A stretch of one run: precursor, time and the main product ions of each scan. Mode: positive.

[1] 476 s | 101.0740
| m/z | rel. int. |
|---|---|
| 101.0713 | 999 |
| 83.0894 | 46 |

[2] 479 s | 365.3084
| m/z | rel. int. |
|---|---|
| 365.3057 | 999 |
| 363.3685 | 100 |
| 363.2381 | 126 |
| 363.1824 | 178 |
| 303.2131 | 113 |
| 260.0395 | 109 |
| 246.9897 | 156 |
| 206.0940 | 143 |
| 184.8929 | 174 |
| 158.9673 | 213 |
| 155.0094 | 109 |
| 123.1159 | 200 |
| 117.0933 | 113 |
| 80.9528 | 113 |

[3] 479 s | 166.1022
| m/z | rel. int. |
|---|---|
| 166.1003 | 999 |
| 150.0707 | 44 |
| 148.0906 | 43 |
| 125.0791 | 116 |
| 124.0886 | 911 |
| 82.9476 | 37 |

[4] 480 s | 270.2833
| m/z | rel. int. |
|---|---|
| 270.2846 | 999 |
| 252.9565 | 31 |
| 231.1263 | 41 |
| 230.1430 | 109 |
| 222.2321 | 35 |
| 172.9881 | 24 |
| 168.0430 | 31 |
| 148.0950 | 28 |
| 142.1288 | 41 |
| 111.1216 | 31 |
| 95.0852 | 27 |
| 86.0428 | 45 |

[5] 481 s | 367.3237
| m/z | rel. int. |
|---|---|
| 367.3235 | 999 |
| 365.1951 | 21 |
| 365.1415 | 349 |
| 243.0983 | 19 |

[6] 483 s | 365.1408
| m/z | rel. int. |
|---|---|
| 365.1415 | 999 |
| 363.3347 | 10 |
| 363.2150 | 9 |
| 363.1729 | 12 |
| 363.0226 | 7 |
| 345.2199 | 7 |
| 335.8090 | 8 |
| 277.2450 | 7 |
| 243.0983 | 24 |
| 218.9102 | 10 |
| 179.7944 | 12 |
| 169.0459 | 6 |
| 161.0874 | 6 |
| 158.9789 | 8 |

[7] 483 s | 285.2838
| m/z | rel. int. |
|---|---|
| 285.2838 | 999 |
| 244.1788 | 88 |
| 225.0532 | 75 |
| 183.1722 | 72 |
| 135.1187 | 72 |
| 115.0739 | 66 |
| 103.0745 | 97 |
| 102.9849 | 83 |
| 97.0996 | 72 |
| 95.0882 | 83 |
| 90.9784 | 91 |
| 85.0933 | 72 |
| 81.0748 | 94 |
| 80.9485 | 91 |

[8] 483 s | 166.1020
| m/z | rel. int. |
|---|---|
| 166.0987 | 999 |
| 125.0865 | 87 |
| 124.0896 | 791 |
| 124.0457 | 34 |
| 107.0654 | 61 |
| 84.0502 | 47 |
| 83.0574 | 34 |
| 80.0508 | 56 |

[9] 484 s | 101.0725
| m/z | rel. int. |
|---|---|
| 101.0735 | 999 |
| 97.9920 | 93 |
| 83.0861 | 55 |

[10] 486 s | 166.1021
| m/z | rel. int. |
|---|---|
| 166.0998 | 999 |
| 148.0889 | 60 |
| 125.0862 | 50 |
| 124.0890 | 863 |
| 83.0617 | 47 |

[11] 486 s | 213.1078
| m/z | rel. int. |
|---|---|
| 174.1016 | 657 |
| 154.0824 | 420 |
| 153.0077 | 999 |
| 152.1056 | 631 |
| 126.0931 | 604 |

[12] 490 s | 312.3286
| m/z | rel. int. |
|---|---|
| 312.3302 | 999 |
| 308.8828 | 50 |
| 272.1498 | 82 |
| 270.2815 | 54 |
| 256.2429 | 40 |
| 227.1484 | 42 |
| 218.8752 | 33 |
| 195.1055 | 47 |
| 184.8896 | 33 |
| 149.0587 | 49 |
| 109.1005 | 31 |
| 107.0853 | 52 |
| 85.1055 | 59 |
| 83.0879 | 33 |

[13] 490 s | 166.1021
| m/z | rel. int. |
|---|---|
| 166.1009 | 954 |
| 150.0618 | 47 |
| 148.0915 | 112 |
| 139.1062 | 47 |
| 124.0898 | 999 |
| 124.0666 | 60 |

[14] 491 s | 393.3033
| m/z | rel. int. |
|---|---|
| 393.3062 | 999 |
| 391.2715 | 71 |
| 391.2149 | 73 |
| 373.2433 | 62 |
| 353.1502 | 57 |
| 337.1924 | 66 |
| 226.9512 | 64 |
| 220.9888 | 57 |
| 219.0525 | 57 |
| 201.1553 | 115 |
| 168.0396 | 64 |
| 158.9759 | 92 |
| 149.0221 | 213 |
| 123.0430 | 57 |

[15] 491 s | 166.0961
| m/z | rel. int. |
|---|---|
| 166.0996 | 999 |
| 148.0893 | 138 |
| 148.0638 | 31 |
| 126.0914 | 34 |
| 125.0972 | 40 |
| 124.0888 | 771 |
| 107.0613 | 43 |

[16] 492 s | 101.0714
| m/z | rel. int. |
|---|---|
| 101.0731 | 999 |
| 90.0009 | 48 |
| 83.0859 | 180 |

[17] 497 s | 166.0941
| m/z | rel. int. |
|---|---|
| 148.0873 | 234 |
| 125.0742 | 64 |
| 124.0886 | 999 |

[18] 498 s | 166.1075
| m/z | rel. int. |
|---|---|
| 148.0904 | 94 |
| 125.0751 | 66 |
| 124.0892 | 999 |
| 85.0404 | 51 |

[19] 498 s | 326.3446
| m/z | rel. int. |
|---|---|
| 326.3468 | 999 |
| 324.3280 | 105 |
| 299.1294 | 108 |
| 297.1261 | 74 |
| 284.2909 | 221 |
| 282.2791 | 82 |
| 251.0883 | 76 |
| 244.9809 | 65 |
| 207.1640 | 79 |
| 190.1016 | 88 |
| 184.8885 | 65 |
| 177.1664 | 91 |
| 159.1108 | 76 |
| 116.1024 | 68 |

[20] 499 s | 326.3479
| m/z | rel. int. |
|---|---|
| 326.3474 | 999 |
| 324.2143 | 46 |
| 285.2951 | 97 |
| 284.2995 | 354 |
| 267.9944 | 41 |
| 253.1551 | 41 |
| 239.8873 | 42 |
| 197.0801 | 52 |
| 169.0849 | 42 |
| 137.0560 | 52 |
| 132.9904 | 41 |
| 90.9827 | 60 |
| 80.9482 | 48 |
| 75.0643 | 44 |

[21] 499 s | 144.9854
| m/z | rel. int. |
|---|---|
| 144.9837 | 290 |
| 135.9772 | 53 |
| 131.9641 | 192 |
| 121.9671 | 999 |
| 103.0551 | 41 |
| 85.0401 | 74 |

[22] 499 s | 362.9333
| m/z | rel. int. |
|---|---|
| 361.1422 | 348 |
| 354.7356 | 270 |
| 332.1315 | 370 |
| 313.0825 | 247 |
| 226.9504 | 662 |
| 177.1249 | 270 |
| 176.9885 | 270 |
| 158.9657 | 483 |
| 152.0811 | 370 |
| 149.1352 | 270 |
| 149.0295 | 348 |
| 146.9776 | 314 |
| 90.9793 | 999 |
| 80.9454 | 247 |

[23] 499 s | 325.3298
| m/z | rel. int. |
|---|---|
| 323.1476 | 52 |
| 285.3017 | 224 |
| 284.2997 | 999 |
| 116.9728 | 50 |

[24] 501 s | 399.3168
| m/z | rel. int. |
|---|---|
| 399.3150 | 999 |
| 397.2937 | 125 |
| 397.2591 | 59 |
| 383.3499 | 53 |
| 353.2304 | 61 |
| 329.7937 | 59 |
| 311.3054 | 53 |
| 243.0917 | 53 |
| 237.2263 | 55 |
| 218.2017 | 72 |
| 184.8878 | 63 |
| 115.9672 | 63 |
| 80.9478 | 101 |
| 75.9359 | 53 |

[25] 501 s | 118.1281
| m/z | rel. int. |
|---|---|
| 118.1277 | 999 |
| 100.1147 | 928 |
| 90.0885 | 286 |
| 76.9339 | 357 |

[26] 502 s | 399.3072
| m/z | rel. int. |
|---|---|
| 392.9582 | 603 |
| 365.1375 | 416 |
| 354.8662 | 541 |
| 340.1706 | 582 |
| 289.8862 | 479 |
| 284.8087 | 999 |
| 240.1056 | 562 |
| 221.1197 | 479 |
| 217.0897 | 603 |
| 201.0274 | 458 |
| 183.0635 | 416 |
| 121.1056 | 666 |
| 95.0825 | 624 |
| 85.1023 | 458 |

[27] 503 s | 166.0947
| m/z | rel. int. |
|---|---|
| 125.0781 | 71 |
| 124.0893 | 999 |

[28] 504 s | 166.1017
| m/z | rel. int. |
|---|---|
| 166.1008 | 999 |
| 148.0874 | 81 |
| 125.0894 | 73 |
| 125.0716 | 32 |
| 124.0892 | 667 |
| 85.0410 | 33 |
| 83.0619 | 48 |

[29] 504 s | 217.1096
| m/z | rel. int. |
|---|---|
| 217.1079 | 999 |
| 172.0607 | 57 |
| 161.1100 | 52 |
| 159.0389 | 67 |
| 150.9220 | 59 |
| 145.0843 | 49 |
| 90.9745 | 70 |
| 80.9473 | 137 |

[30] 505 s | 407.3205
| m/z | rel. int. |
|---|---|
| 407.3214 | 999 |
| 405.1778 | 259 |
| 388.2650 | 85 |
| 337.1163 | 82 |
| 298.0081 | 112 |
| 271.9166 | 76 |
| 265.1044 | 71 |
| 250.1768 | 71 |
| 214.2681 | 106 |
| 189.1487 | 96 |
| 184.8974 | 150 |
| 168.0438 | 93 |
| 141.1030 | 104 |
| 81.0687 | 71 |

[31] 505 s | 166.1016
| m/z | rel. int. |
|---|---|
| 166.1006 | 999 |
| 149.0886 | 67 |
| 149.0658 | 26 |
| 148.0861 | 52 |
| 125.0751 | 48 |
| 124.0888 | 626 |
| 107.0612 | 84 |
| 84.0473 | 27 |

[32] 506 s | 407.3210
| m/z | rel. int. |
|---|---|
| 407.3202 | 999 |
| 405.3220 | 79 |
| 363.1999 | 75 |
| 347.2627 | 66 |
| 337.1097 | 153 |
| 309.0785 | 77 |
| 295.1612 | 77 |
| 291.0461 | 64 |
| 240.8874 | 75 |
| 197.8172 | 77 |
| 140.0707 | 68 |
| 123.0801 | 64 |
| 123.0521 | 77 |
| 97.0263 | 92 |

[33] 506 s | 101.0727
| m/z | rel. int. |
|---|---|
| 101.0725 | 999 |
| 97.9844 | 32 |
| 84.0925 | 60 |
| 83.0875 | 68 |

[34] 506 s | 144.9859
| m/z | rel. int. |
|---|---|
| 144.9852 | 393 |
| 131.9640 | 142 |
| 123.9655 | 103 |
| 121.9684 | 999 |
| 104.0472 | 77 |
| 87.0196 | 47 |

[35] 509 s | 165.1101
| m/z | rel. int. |
|---|---|
| 165.1095 | 508 |
| 149.0810 | 67 |
| 148.0874 | 109 |
| 125.0700 | 86 |
| 124.0873 | 999 |
| 124.0639 | 58 |
| 119.9742 | 47 |
| 107.0615 | 99 |
| 95.9276 | 42 |

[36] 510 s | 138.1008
| m/z | rel. int. |
|---|---|
| 138.1012 | 999 |
| 123.0831 | 47 |
| 116.9668 | 55 |
| 104.0434 | 52 |

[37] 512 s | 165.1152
| m/z | rel. int. |
|---|---|
| 148.0865 | 247 |
| 125.0754 | 63 |
| 124.0872 | 999 |
| 107.0594 | 79 |
| 106.0386 | 57 |

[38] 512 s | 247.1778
| m/z | rel. int. |
|---|---|
| 206.1474 | 57 |
| 165.1124 | 82 |
| 148.0854 | 117 |
| 125.0918 | 65 |
| 124.0873 | 999 |
| 107.9667 | 49 |

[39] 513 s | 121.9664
| m/z | rel. int. |
|---|---|
| 121.9687 | 999 |
| 117.9773 | 241 |
| 105.0707 | 230 |
| 83.0605 | 253 |

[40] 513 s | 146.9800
| m/z | rel. int. |
|---|---|
| 146.9801 | 223 |
| 133.9572 | 118 |
| 130.0260 | 67 |
| 123.9640 | 999 |
| 121.9712 | 73 |
| 119.0601 | 53 |

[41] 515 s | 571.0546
| m/z | rel. int. |
|---|---|
| 571.0519 | 999 |
| 569.4474 | 170 |
| 427.3120 | 130 |
| 337.1035 | 82 |
| 298.3138 | 126 |
| 288.2998 | 86 |
| 267.1646 | 86 |
| 226.9466 | 122 |
| 175.1354 | 117 |
| 171.1159 | 88 |
| 157.1036 | 119 |
| 129.9916 | 88 |
| 117.0950 | 144 |
| 81.0362 | 93 |

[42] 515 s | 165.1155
| m/z | rel. int. |
|---|---|
| 165.1135 | 701 |
| 150.0617 | 61 |
| 149.0715 | 52 |
| 148.0839 | 169 |
| 145.9547 | 43 |
| 126.0738 | 93 |
| 125.0867 | 74 |
| 125.0352 | 61 |
| 124.1308 | 48 |
| 124.0867 | 999 |
| 120.0528 | 63 |
| 108.0621 | 52 |
| 107.0603 | 154 |

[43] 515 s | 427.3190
| m/z | rel. int. |
|---|---|
| 425.2008 | 408 |
| 387.7195 | 521 |
| 308.1498 | 493 |
| 284.8186 | 422 |
| 226.9487 | 717 |
| 219.2056 | 521 |
| 184.8898 | 999 |
| 165.0954 | 591 |
| 158.9612 | 858 |
| 149.0439 | 478 |
| 121.0635 | 450 |
| 100.1064 | 436 |
| 90.9771 | 507 |
| 83.0876 | 408 |

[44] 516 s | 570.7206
| m/z | rel. int. |
|---|---|
| 570.7256 | 999 |
| 521.5066 | 63 |
| 491.9812 | 84 |
| 431.1818 | 65 |
| 427.3147 | 145 |
| 353.2464 | 78 |
| 318.2083 | 76 |
| 307.1545 | 76 |
| 305.9822 | 63 |
| 189.0089 | 65 |
| 187.1281 | 67 |
| 175.1342 | 147 |
| 117.0916 | 177 |
| 81.0308 | 151 |

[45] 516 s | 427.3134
| m/z | rel. int. |
|---|---|
| 427.3142 | 999 |
| 425.2565 | 51 |
| 411.4472 | 46 |
| 388.0539 | 57 |
| 379.2918 | 54 |
| 315.1098 | 51 |
| 265.8817 | 47 |
| 252.8768 | 57 |
| 248.9612 | 56 |
| 226.9524 | 69 |
| 210.0145 | 52 |
| 191.8971 | 59 |
| 184.8831 | 74 |
| 90.9772 | 105 |

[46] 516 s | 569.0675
| m/z | rel. int. |
|---|---|
| 567.4604 | 648 |
| 534.5252 | 806 |
| 525.3461 | 596 |
| 524.8462 | 631 |
| 428.3210 | 631 |
| 427.3311 | 999 |
| 310.3096 | 701 |
| 283.2839 | 701 |
| 264.2712 | 999 |
| 215.1130 | 981 |
| 207.2113 | 579 |
| 163.0669 | 614 |
| 117.0920 | 999 |
| 87.0455 | 631 |

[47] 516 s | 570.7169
| m/z | rel. int. |
|---|---|
| 570.7179 | 999 |
| 553.5458 | 95 |
| 552.5411 | 195 |
| 534.5311 | 82 |
| 468.2626 | 76 |
| 428.3103 | 76 |
| 427.3231 | 80 |
| 383.2625 | 84 |
| 270.2815 | 84 |
| 255.1578 | 158 |
| 244.1642 | 128 |
| 215.1373 | 89 |
| 117.0933 | 117 |
| 99.0805 | 110 |

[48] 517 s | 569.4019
| m/z | rel. int. |
|---|---|
| 566.6198 | 314 |
| 554.5147 | 357 |
| 552.5309 | 485 |
| 534.5228 | 535 |
| 427.3220 | 328 |
| 337.1196 | 293 |
| 282.2814 | 464 |
| 273.1833 | 385 |
| 270.2769 | 485 |
| 244.1667 | 364 |
| 233.1772 | 293 |
| 186.1234 | 999 |
| 117.0901 | 321 |
| 81.0314 | 649 |

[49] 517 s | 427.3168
| m/z | rel. int. |
|---|---|
| 425.7064 | 772 |
| 425.2913 | 976 |
| 425.2195 | 930 |
| 408.3556 | 772 |
| 387.1603 | 727 |
| 384.2403 | 681 |
| 366.2883 | 681 |
| 329.1686 | 772 |
| 284.8229 | 681 |
| 226.9549 | 795 |
| 185.9028 | 817 |
| 169.0321 | 681 |
| 158.9612 | 863 |
| 155.1067 | 999 |

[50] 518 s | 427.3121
| m/z | rel. int. |
|---|---|
| 427.3136 | 999 |
| 425.2944 | 75 |
| 393.0789 | 65 |
| 307.0847 | 86 |
| 297.1370 | 71 |
| 227.9722 | 71 |
| 216.9236 | 97 |
| 184.8842 | 60 |
| 147.0192 | 67 |
| 141.0918 | 73 |
| 99.0420 | 69 |
| 90.9764 | 282 |
| 87.9772 | 71 |
| 80.9499 | 73 |

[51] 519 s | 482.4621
| m/z | rel. int. |
|---|---|
| 465.4488 | 320 |
| 464.4492 | 902 |
| 337.0983 | 193 |
| 295.8957 | 89 |
| 282.2778 | 106 |
| 265.2746 | 149 |
| 264.2691 | 999 |
| 254.2604 | 89 |
| 252.2701 | 85 |
| 245.2007 | 74 |
| 237.2311 | 74 |
| 236.2397 | 520 |
| 224.2354 | 78 |
| 97.0685 | 85 |

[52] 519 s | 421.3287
| m/z | rel. int. |
|---|---|
| 421.3267 | 999 |
| 419.4365 | 27 |
| 419.2803 | 54 |
| 418.4333 | 22 |
| 367.1290 | 20 |
| 333.2695 | 22 |
| 321.1461 | 24 |
| 284.8123 | 40 |
| 274.7245 | 22 |
| 216.9208 | 24 |
| 124.0903 | 21 |
| 109.0648 | 20 |
| 86.1054 | 24 |
| 85.1006 | 39 |

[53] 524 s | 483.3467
| m/z | rel. int. |
|---|---|
| 483.3417 | 999 |
| 481.4161 | 124 |
| 481.2475 | 134 |
| 480.2951 | 85 |
| 345.2259 | 80 |
| 337.1092 | 149 |
| 264.2673 | 88 |
| 240.8544 | 88 |
| 238.0369 | 100 |
| 188.9041 | 88 |
| 140.1145 | 77 |
| 116.9730 | 85 |
| 85.0292 | 90 |
| 83.0611 | 106 |

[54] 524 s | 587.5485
| m/z | rel. int. |
|---|---|
| 587.5492 | 999 |
| 585.4874 | 38 |
| 445.9921 | 36 |
| 343.1560 | 40 |
| 331.7305 | 50 |
| 273.1826 | 38 |
| 226.9525 | 32 |
| 215.1496 | 45 |
| 206.1428 | 58 |
| 200.1207 | 32 |
| 191.9064 | 33 |
| 184.8907 | 56 |
| 155.0673 | 33 |
| 117.0890 | 57 |

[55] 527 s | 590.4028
| m/z | rel. int. |
|---|---|
| 590.4007 | 735 |
| 588.5530 | 467 |
| 587.5506 | 999 |
| 267.1754 | 44 |
| 233.1769 | 41 |
| 186.1236 | 56 |
| 81.0316 | 59 |

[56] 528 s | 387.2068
| m/z | rel. int. |
|---|---|
| 385.2961 | 505 |
| 385.2553 | 999 |
| 385.2171 | 700 |
| 283.1508 | 350 |
| 252.8138 | 299 |
| 235.0081 | 227 |
| 216.9270 | 258 |
| 203.1145 | 371 |
| 184.8881 | 525 |
| 164.1452 | 463 |
| 150.9256 | 247 |
| 82.9460 | 227 |
| 80.9475 | 278 |
| 80.0116 | 278 |

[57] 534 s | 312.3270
| m/z | rel. int. |
|---|---|
| 312.3293 | 999 |
| 310.1340 | 86 |
| 275.2720 | 113 |
| 272.2908 | 123 |
| 254.1323 | 89 |
| 244.8464 | 120 |
| 242.8473 | 82 |
| 226.9566 | 103 |
| 211.0813 | 110 |
| 195.0572 | 99 |
| 186.8781 | 161 |
| 184.8908 | 144 |
| 169.0355 | 96 |
| 149.0562 | 140 |

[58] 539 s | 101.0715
| m/z | rel. int. |
|---|---|
| 101.0702 | 999 |
| 83.0858 | 119 |

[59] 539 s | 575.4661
| m/z | rel. int. |
|---|---|
| 575.4594 | 999 |
| 573.5031 | 150 |
| 573.4341 | 147 |
| 573.3740 | 215 |
| 573.3002 | 118 |
| 346.7897 | 115 |
| 338.0096 | 127 |
| 324.2624 | 121 |
| 321.2361 | 209 |
| 295.2242 | 678 |
| 293.2143 | 206 |
| 277.2116 | 215 |
| 264.1745 | 109 |
| 205.1057 | 103 |

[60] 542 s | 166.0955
| m/z | rel. int. |
|---|---|
| 166.0977 | 977 |
| 125.0737 | 154 |
| 124.0872 | 999 |
| 84.0436 | 54 |

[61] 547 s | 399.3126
| m/z | rel. int. |
|---|---|
| 397.3925 | 603 |
| 396.2777 | 528 |
| 378.0053 | 603 |
| 285.1500 | 566 |
| 263.1017 | 546 |
| 256.0343 | 490 |
| 251.1375 | 546 |
| 233.0254 | 471 |
| 232.9637 | 490 |
| 226.9518 | 999 |
| 215.0986 | 585 |
| 189.0406 | 546 |
| 184.8864 | 792 |
| 114.0922 | 471 |

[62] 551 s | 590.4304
| m/z | rel. int. |
|---|---|
| 590.4285 | 92 |
| 588.5536 | 474 |
| 588.4377 | 116 |
| 588.3812 | 122 |
| 587.5508 | 999 |
| 587.4907 | 73 |
| 587.4474 | 65 |
| 533.4743 | 167 |
| 532.4739 | 391 |
| 523.2801 | 53 |
| 226.9520 | 57 |
| 221.0472 | 56 |
| 191.9837 | 54 |
| 80.9470 | 155 |

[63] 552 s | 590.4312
| m/z | rel. int. |
|---|---|
| 588.8664 | 75 |
| 588.5518 | 518 |
| 588.4977 | 135 |
| 587.5504 | 999 |
| 587.4945 | 115 |
| 587.4129 | 89 |
| 533.4858 | 98 |
| 532.4698 | 174 |
| 309.1828 | 58 |
| 285.9341 | 52 |
| 235.9632 | 83 |
| 226.9505 | 68 |
| 224.0881 | 52 |
| 82.9440 | 75 |

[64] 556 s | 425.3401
| m/z | rel. int. |
|---|---|
| 423.1868 | 394 |
| 407.3344 | 336 |
| 385.3451 | 999 |
| 367.3321 | 403 |
| 254.0558 | 374 |
| 190.9001 | 279 |
| 184.8915 | 355 |
| 180.9931 | 403 |
| 175.1398 | 307 |
| 175.0739 | 279 |
| 162.0060 | 336 |
| 137.0568 | 298 |
| 120.9862 | 413 |
| 90.9735 | 432 |

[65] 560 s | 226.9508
| m/z | rel. int. |
|---|---|
| 172.0853 | 44 |
| 162.9774 | 42 |
| 162.0909 | 40 |
| 161.9698 | 88 |
| 158.9633 | 519 |
| 142.9940 | 60 |
| 124.0876 | 50 |
| 118.9683 | 42 |
| 118.0615 | 60 |
| 91.9799 | 73 |
| 90.9765 | 999 |

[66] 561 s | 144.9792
| m/z | rel. int. |
|---|---|
| 144.9813 | 268 |
| 131.9631 | 103 |
| 121.9661 | 999 |

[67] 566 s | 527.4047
| m/z | rel. int. |
|---|---|
| 527.4009 | 999 |
| 525.8599 | 91 |
| 525.2662 | 121 |
| 525.2332 | 159 |
| 524.3194 | 87 |
| 507.4914 | 113 |
| 506.4988 | 169 |
| 328.2217 | 113 |
| 327.2233 | 318 |
| 264.2643 | 123 |
| 251.2534 | 127 |
| 250.2535 | 338 |
| 245.1451 | 240 |
| 226.9529 | 115 |

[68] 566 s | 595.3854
| m/z | rel. int. |
|---|---|
| 593.5374 | 411 |
| 593.4764 | 129 |
| 593.3000 | 74 |
| 592.5250 | 999 |
| 592.4464 | 110 |
| 556.4378 | 69 |
| 528.4083 | 139 |
| 527.4070 | 507 |
| 504.9218 | 87 |
| 327.2085 | 144 |
| 300.9511 | 87 |
| 245.1505 | 242 |
| 235.9642 | 117 |
| 124.0848 | 81 |

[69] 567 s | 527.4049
| m/z | rel. int. |
|---|---|
| 527.4076 | 999 |
| 525.4366 | 40 |
| 525.3020 | 49 |
| 506.4987 | 98 |
| 328.2330 | 94 |
| 327.2272 | 493 |
| 288.1808 | 33 |
| 282.2948 | 33 |
| 264.2654 | 97 |
| 251.2586 | 38 |
| 250.2511 | 97 |
| 245.1494 | 422 |
| 238.2537 | 33 |
| 226.9555 | 40 |

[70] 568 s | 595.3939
| m/z | rel. int. |
|---|---|
| 595.3948 | 216 |
| 593.5319 | 80 |
| 593.2797 | 44 |
| 592.5289 | 317 |
| 528.4073 | 415 |
| 527.4055 | 999 |
| 328.2319 | 89 |
| 327.2259 | 479 |
| 246.1553 | 52 |
| 245.1465 | 183 |
| 237.1454 | 41 |
| 87.0408 | 43 |

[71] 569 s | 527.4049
| m/z | rel. int. |
|---|---|
| 527.4058 | 999 |
| 525.3503 | 20 |
| 524.3204 | 31 |
| 328.2308 | 128 |
| 327.2275 | 453 |
| 327.1397 | 20 |
| 299.1913 | 21 |
| 253.1035 | 18 |
| 245.1499 | 300 |
| 211.0905 | 18 |

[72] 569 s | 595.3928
| m/z | rel. int. |
|---|---|
| 595.3854 | 218 |
| 593.5309 | 137 |
| 593.3659 | 46 |
| 592.5246 | 280 |
| 529.4151 | 81 |
| 528.4102 | 262 |
| 527.4036 | 999 |
| 527.3454 | 76 |
| 337.1089 | 45 |
| 328.2275 | 57 |
| 327.2296 | 474 |
| 279.1220 | 44 |
| 245.1511 | 222 |
| 232.9100 | 56 |

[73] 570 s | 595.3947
| m/z | rel. int. |
|---|---|
| 595.3918 | 124 |
| 593.5296 | 316 |
| 593.2831 | 71 |
| 592.5285 | 920 |
| 592.4830 | 143 |
| 528.4108 | 408 |
| 527.4052 | 999 |
| 404.9338 | 69 |
| 327.2199 | 253 |
| 313.2251 | 75 |
| 299.1973 | 77 |
| 281.1000 | 71 |
| 245.1497 | 114 |
| 193.1666 | 84 |

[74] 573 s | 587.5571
| m/z | rel. int. |
|---|---|
| 587.5515 | 999 |
| 585.5278 | 97 |
| 585.0731 | 53 |
| 553.3531 | 62 |
| 530.3594 | 95 |
| 486.2468 | 60 |
| 474.3186 | 77 |
| 448.8709 | 70 |
| 406.1497 | 62 |
| 362.1866 | 62 |
| 315.1973 | 70 |
| 306.1270 | 79 |
| 300.9609 | 77 |
| 208.1517 | 52 |

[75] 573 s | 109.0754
| m/z | rel. int. |
|---|---|
| 109.0750 | 999 |
| 109.0524 | 69 |
| 108.5173 | 85 |
| 108.0811 | 141 |

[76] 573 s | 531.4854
| m/z | rel. int. |
|---|---|
| 531.4830 | 999 |
| 529.3953 | 41 |
| 529.3627 | 57 |
| 528.4840 | 52 |
| 528.4079 | 52 |
| 337.1048 | 77 |
| 249.8833 | 40 |
| 245.2235 | 41 |
| 226.9540 | 172 |
| 191.0395 | 49 |
| 168.0489 | 48 |
| 158.9620 | 99 |
| 151.1072 | 41 |
| 147.0154 | 47 |

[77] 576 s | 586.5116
| m/z | rel. int. |
|---|---|
| 586.5193 | 999 |
| 584.7347 | 191 |
| 584.4742 | 143 |
| 583.3744 | 121 |
| 555.8478 | 154 |
| 519.2596 | 213 |
| 475.4197 | 143 |
| 404.9124 | 140 |
| 337.1060 | 118 |
| 283.2613 | 173 |
| 264.2731 | 125 |
| 244.0383 | 173 |
| 233.0266 | 114 |
| 217.9518 | 220 |

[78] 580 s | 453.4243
| m/z | rel. int. |
|---|---|
| 453.4218 | 999 |
| 451.2495 | 135 |
| 451.1978 | 157 |
| 451.1537 | 149 |
| 431.4138 | 92 |
| 386.9919 | 87 |
| 319.0020 | 114 |
| 293.1913 | 95 |
| 263.1172 | 100 |
| 247.0264 | 87 |
| 226.9526 | 130 |
| 99.0756 | 87 |
| 90.9733 | 119 |
| 80.9468 | 173 |

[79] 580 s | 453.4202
| m/z | rel. int. |
|---|---|
| 453.4236 | 999 |
| 451.2713 | 102 |
| 451.2042 | 74 |
| 383.1992 | 110 |
| 383.0037 | 76 |
| 355.0341 | 76 |
| 285.2542 | 69 |
| 205.0410 | 72 |
| 195.0588 | 69 |
| 191.0216 | 76 |
| 181.0874 | 79 |
| 158.9696 | 67 |
| 137.0553 | 93 |
| 90.9767 | 129 |

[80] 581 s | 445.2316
| m/z | rel. int. |
|---|---|
| 445.2349 | 999 |
| 443.3357 | 619 |
| 443.2285 | 114 |
| 399.2077 | 56 |
| 389.1653 | 183 |
| 315.0987 | 56 |
| 287.1626 | 50 |
| 259.0334 | 52 |
| 256.1162 | 59 |
| 234.0199 | 50 |
| 226.9557 | 67 |
| 184.8918 | 59 |
| 179.0654 | 72 |
| 110.1068 | 59 |

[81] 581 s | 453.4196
| m/z | rel. int. |
|---|---|
| 453.4169 | 999 |
| 451.2271 | 173 |
| 451.1925 | 87 |
| 451.1020 | 65 |
| 407.3287 | 67 |
| 315.1911 | 93 |
| 307.1523 | 106 |
| 239.1572 | 63 |
| 219.1415 | 82 |
| 190.0122 | 69 |
| 181.0959 | 82 |
| 165.0884 | 74 |
| 124.0895 | 65 |
| 106.9668 | 67 |

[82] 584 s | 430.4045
| m/z | rel. int. |
|---|---|
| 430.4032 | 999 |
| 428.3188 | 151 |
| 415.2444 | 69 |
| 382.2726 | 85 |
| 363.1598 | 64 |
| 343.2162 | 67 |
| 336.8208 | 61 |
| 276.2291 | 69 |
| 237.1053 | 59 |
| 189.0834 | 67 |
| 165.1637 | 61 |
| 158.9677 | 85 |
| 135.1152 | 59 |
| 119.0831 | 69 |

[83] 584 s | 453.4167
| m/z | rel. int. |
|---|---|
| 453.4187 | 999 |
| 451.2909 | 79 |
| 451.1908 | 62 |
| 437.3612 | 51 |
| 391.1800 | 65 |
| 377.2205 | 53 |
| 282.1412 | 63 |
| 265.1040 | 60 |
| 241.2624 | 63 |
| 237.1071 | 63 |
| 234.7866 | 63 |
| 220.0669 | 55 |
| 157.1196 | 50 |
| 107.0830 | 51 |

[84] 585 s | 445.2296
| m/z | rel. int. |
|---|---|
| 443.3349 | 999 |
| 443.2241 | 132 |
| 443.1709 | 85 |
| 401.2045 | 70 |
| 399.2307 | 114 |
| 389.1643 | 93 |
| 388.2148 | 96 |
| 353.2435 | 70 |
| 315.0932 | 168 |
| 238.1386 | 78 |
| 192.0683 | 73 |
| 179.0637 | 75 |
| 123.0826 | 70 |
| 101.0702 | 119 |

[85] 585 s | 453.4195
| m/z | rel. int. |
|---|---|
| 453.4219 | 999 |
| 451.2635 | 89 |
| 450.2508 | 61 |
| 327.1517 | 72 |
| 324.3018 | 63 |
| 273.1718 | 70 |
| 235.1291 | 57 |
| 181.0849 | 52 |
| 177.0798 | 52 |
| 175.1517 | 52 |
| 124.0525 | 67 |
| 118.0944 | 59 |
| 110.0726 | 67 |
| 101.0702 | 100 |

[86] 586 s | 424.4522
| m/z | rel. int. |
|---|---|
| 424.4521 | 999 |
| 422.2231 | 120 |
| 406.2268 | 43 |
| 402.0208 | 43 |
| 275.1716 | 44 |
| 239.1142 | 70 |
| 206.1233 | 43 |
| 195.1192 | 41 |
| 180.9870 | 44 |
| 180.1036 | 41 |
| 155.0044 | 37 |
| 125.0534 | 48 |
| 97.0711 | 54 |
| 90.9744 | 41 |

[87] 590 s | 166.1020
| m/z | rel. int. |
|---|---|
| 150.0658 | 63 |
| 148.0895 | 104 |
| 125.0845 | 69 |
| 125.0697 | 46 |
| 124.0869 | 999 |

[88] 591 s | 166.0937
| m/z | rel. int. |
|---|---|
| 148.0869 | 47 |
| 125.0750 | 44 |
| 124.0876 | 999 |

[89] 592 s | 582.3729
| m/z | rel. int. |
|---|---|
| 579.3459 | 708 |
| 515.8549 | 666 |
| 430.0635 | 604 |
| 400.9240 | 937 |
| 331.9428 | 833 |
| 324.2005 | 666 |
| 302.2248 | 750 |
| 280.9028 | 624 |
| 264.2867 | 999 |
| 261.1631 | 666 |
| 255.2296 | 604 |
| 215.1439 | 937 |
| 132.9881 | 687 |
| 121.1014 | 645 |

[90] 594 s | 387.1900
| m/z | rel. int. |
|---|---|
| 385.2972 | 471 |
| 385.2580 | 999 |
| 385.1893 | 338 |
| 361.1889 | 143 |
| 341.1921 | 371 |
| 312.2809 | 162 |
| 255.1224 | 438 |
| 252.8825 | 138 |
| 251.0022 | 152 |
| 184.9977 | 252 |
| 184.8899 | 138 |
| 179.1051 | 219 |
| 168.0382 | 186 |
| 102.0690 | 147 |

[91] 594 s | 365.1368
| m/z | rel. int. |
|---|---|
| 365.1364 | 999 |
| 363.2529 | 16 |
| 363.1708 | 14 |
| 307.1056 | 14 |
| 277.1357 | 16 |
| 249.1191 | 13 |
| 243.0954 | 14 |
| 226.9511 | 59 |
| 221.1182 | 19 |
| 217.0840 | 13 |
| 195.9787 | 18 |
| 158.9651 | 33 |
| 149.0944 | 14 |
| 90.9757 | 104 |

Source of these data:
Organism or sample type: Homo sapiens
MS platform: impact
Study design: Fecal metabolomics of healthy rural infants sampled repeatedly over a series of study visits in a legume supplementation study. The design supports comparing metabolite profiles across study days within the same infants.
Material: feces
Time: day 24
Clinical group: healthy
Method: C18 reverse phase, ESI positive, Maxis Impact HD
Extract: ethanol-water (9:1)
Data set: Malawi Legume Study
